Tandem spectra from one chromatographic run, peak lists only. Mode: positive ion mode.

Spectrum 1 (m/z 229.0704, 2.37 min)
229.067 / 999, 211.992 / 246, 193.157 / 215, 191.937 / 319, 170.957 / 224, 169.085 / 349, 165.104 / 513, 155.822 / 78, 98.095 / 353

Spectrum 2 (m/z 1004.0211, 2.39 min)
1001.975 / 146, 969.986 / 97, 960.696 / 97, 943.989 / 999, 923.000 / 121, 921.975 / 88, 881.976 / 251, 854.479 / 102, 829.625 / 119, 814.837 / 130
782.706 / 240, 770.162 / 50, 760.691 / 72, 693.607 / 50, 618.734 / 152, 618.132 / 52, 534.869 / 221, 90.005 / 50

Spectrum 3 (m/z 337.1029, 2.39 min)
337.105 / 999, 323.802 / 61, 319.299 / 191, 319.262 / 174, 318.880 / 334, 301.208 / 273, 300.000 / 153, 299.863 / 341, 293.060 / 85, 261.880 / 293
211.044 / 245, 207.050 / 249, 192.150 / 181, 185.097 / 303, 117.090 / 293

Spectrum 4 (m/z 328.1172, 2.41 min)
328.114 / 999, 326.101 / 319, 326.004 / 423, 319.970 / 328, 311.181 / 224, 311.112 / 290, 310.233 / 493, 310.122 / 299, 310.097 / 257, 308.908 / 224
284.141 / 535, 282.071 / 249, 281.088 / 265, 262.905 / 207, 258.941 / 303, 238.085 / 866, 223.086 / 336, 211.068 / 307, 210.093 / 178, 178.978 / 340
157.087 / 390, 97.993 / 240

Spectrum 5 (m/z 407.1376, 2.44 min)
389.926 / 67, 386.884 / 58, 371.074 / 45, 364.425 / 121, 332.213 / 75, 323.132 / 42, 319.082 / 41, 302.069 / 125, 301.768 / 26, 301.725 / 80
301.075 / 999, 300.714 / 43, 290.007 / 73, 279.089 / 71, 238.900 / 106, 226.024 / 54, 146.070 / 81, 130.157 / 144, 129.052 / 183

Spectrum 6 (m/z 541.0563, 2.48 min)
538.021 / 72, 537.101 / 51, 513.877 / 33, 510.008 / 79, 467.313 / 39, 434.167 / 53, 391.892 / 41, 326.985 / 57, 308.972 / 57, 301.143 / 97
274.922 / 57, 273.024 / 39, 272.033 / 189, 271.031 / 999, 270.011 / 35, 267.160 / 75, 251.202 / 61, 211.154 / 62, 157.012 / 41, 156.005 / 117
98.977 / 57, 92.047 / 101

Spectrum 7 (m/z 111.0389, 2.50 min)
99.530 / 999, 99.186 / 49, 99.036 / 171, 98.961 / 192, 96.009 / 506, 90.525 / 314, 80.805 / 77

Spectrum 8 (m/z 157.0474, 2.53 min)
157.046 / 999, 111.965 / 121, 106.984 / 163, 106.965 / 285, 90.005 / 42

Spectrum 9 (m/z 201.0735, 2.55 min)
201.073 / 999, 182.978 / 72, 182.928 / 21, 141.958 / 60

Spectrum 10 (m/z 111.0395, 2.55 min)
107.531 / 59, 100.599 / 145, 100.579 / 210, 99.530 / 614, 98.509 / 46, 97.521 / 92, 97.347 / 39, 90.525 / 999

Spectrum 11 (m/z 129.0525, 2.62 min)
129.072 / 135, 129.053 / 999, 128.069 / 111

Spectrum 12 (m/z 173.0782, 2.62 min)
173.078 / 999, 156.964 / 28, 148.975 / 73

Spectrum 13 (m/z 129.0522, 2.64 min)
129.052 / 999, 114.022 / 84, 84.077 / 97

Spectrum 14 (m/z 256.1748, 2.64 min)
241.216 / 155, 240.196 / 200, 239.150 / 999, 236.958 / 178, 234.944 / 203, 200.932 / 283, 157.045 / 266, 152.945 / 330, 145.098 / 166

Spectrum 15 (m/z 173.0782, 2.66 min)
173.079 / 999, 138.962 / 78, 130.041 / 71, 121.989 / 20

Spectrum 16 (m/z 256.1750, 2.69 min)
240.151 / 575, 239.147 / 999, 236.953 / 306, 231.939 / 239, 227.074 / 173, 221.921 / 166, 196.962 / 177, 184.181 / 37, 179.110 / 160, 173.911 / 250
173.154 / 150, 129.091 / 221

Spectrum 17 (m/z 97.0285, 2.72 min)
78.997 / 999

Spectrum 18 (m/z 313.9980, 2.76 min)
313.995 / 999, 312.258 / 401, 304.986 / 175, 303.984 / 171, 296.061 / 226, 294.914 / 516, 287.013 / 228, 285.028 / 210, 272.039 / 162, 271.042 / 261
265.094 / 202, 240.008 / 219, 228.039 / 219, 221.058 / 208, 195.971 / 159, 185.979 / 202, 177.962 / 191, 158.020 / 217, 156.010 / 587, 108.043 / 394
94.061 / 184, 92.049 / 182

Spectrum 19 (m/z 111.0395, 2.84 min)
97.028 / 999, 91.026 / 147, 74.931 / 861

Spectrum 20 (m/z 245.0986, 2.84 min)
245.102 / 999, 228.094 / 165, 221.920 / 133, 196.955 / 188, 188.935 / 98, 185.112 / 131, 163.019 / 140, 114.971 / 72, 90.054 / 29

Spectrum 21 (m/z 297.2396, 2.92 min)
297.237 / 999, 281.246 / 152, 280.074 / 95, 274.916 / 77, 272.953 / 114, 261.142 / 91, 257.253 / 136, 239.090 / 108, 213.159 / 86, 207.030 / 118
187.108 / 100, 184.027 / 26, 173.131 / 100, 151.147 / 144, 136.088 / 118, 115.077 / 112

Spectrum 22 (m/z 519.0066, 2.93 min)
516.762 / 289, 516.505 / 181, 507.997 / 262, 507.493 / 999, 498.486 / 732, 473.895 / 330, 458.820 / 194, 450.343 / 189, 425.448 / 243, 414.871 / 262
414.253 / 186, 395.832 / 175, 395.480 / 235, 373.076 / 197, 339.911 / 262, 338.805 / 251, 331.030 / 203, 321.926 / 178, 294.870 / 200, 277.020 / 184
276.892 / 216, 246.915 / 224

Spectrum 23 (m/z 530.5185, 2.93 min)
508.838 / 186, 507.503 / 999, 501.088 / 248, 499.493 / 175, 498.499 / 186, 496.859 / 239, 452.880 / 314, 452.388 / 192, 434.892 / 200, 432.991 / 211
422.887 / 192, 418.984 / 184, 400.925 / 167, 389.022 / 189, 378.952 / 184, 378.835 / 164, 341.926 / 292, 338.897 / 173, 300.802 / 314, 290.132 / 242
239.079 / 209, 200.087 / 195

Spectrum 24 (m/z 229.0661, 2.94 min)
226.995 / 155, 211.066 / 577, 210.158 / 207, 209.949 / 525, 209.145 / 879, 208.986 / 715, 202.051 / 534, 193.019 / 560, 188.978 / 697, 188.933 / 568
181.023 / 689, 172.081 / 715, 99.991 / 999

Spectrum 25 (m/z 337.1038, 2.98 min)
337.107 / 999, 335.187 / 82, 334.882 / 100, 328.042 / 34, 324.260 / 231, 311.870 / 231, 310.797 / 32, 308.689 / 32, 302.929 / 149, 296.952 / 170
277.214 / 81, 256.899 / 100, 253.059 / 124, 244.880 / 204, 239.935 / 72, 224.938 / 106, 151.107 / 233, 123.135 / 125, 101.098 / 161

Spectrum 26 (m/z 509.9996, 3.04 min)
508.496 / 243, 508.449 / 188, 508.002 / 690, 507.503 / 999, 499.314 / 225, 499.022 / 272, 498.482 / 256, 480.500 / 220, 449.755 / 259, 397.105 / 225
396.884 / 233, 394.933 / 233, 374.798 / 183, 371.795 / 212, 341.864 / 345, 321.922 / 251, 272.901 / 175, 249.888 / 180, 247.940 / 186, 231.902 / 269
207.055 / 199, 124.990 / 175

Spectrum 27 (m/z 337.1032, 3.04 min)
337.100 / 999, 335.235 / 96, 335.145 / 120, 328.971 / 94, 325.923 / 247, 322.195 / 147, 318.907 / 131, 312.925 / 192, 291.899 / 41, 289.188 / 52
267.119 / 118, 266.947 / 157, 261.935 / 142, 260.895 / 162, 214.959 / 181, 205.951 / 147, 183.133 / 221, 173.060 / 181, 140.847 / 33, 117.035 / 33
83.022 / 133

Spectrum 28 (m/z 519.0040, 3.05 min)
516.997 / 151, 516.489 / 270, 511.018 / 150, 510.090 / 122, 510.004 / 415, 507.986 / 397, 507.499 / 999, 499.787 / 145, 498.495 / 431, 495.897 / 126
491.836 / 201, 481.003 / 161, 474.816 / 144, 464.885 / 132, 462.978 / 122, 430.828 / 157, 413.268 / 112, 342.912 / 179, 319.927 / 138, 290.897 / 197
229.917 / 126, 171.009 / 136

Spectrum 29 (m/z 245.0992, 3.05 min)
241.058 / 825, 222.974 / 999, 188.971 / 796

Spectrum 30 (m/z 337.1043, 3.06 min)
337.099 / 999, 319.286 / 169, 313.827 / 40, 312.908 / 137, 309.060 / 135, 306.954 / 179, 295.086 / 87, 292.964 / 120, 287.073 / 87, 279.236 / 166
277.179 / 104, 242.850 / 166, 219.090 / 159, 208.198 / 28, 204.066 / 31, 191.056 / 196, 151.093 / 107, 151.010 / 132

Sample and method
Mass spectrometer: maXis
Method: C18 reverse phase, ESI positive, maXis
Run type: pooled QC
Project: Shiseido skin samples
MassIVE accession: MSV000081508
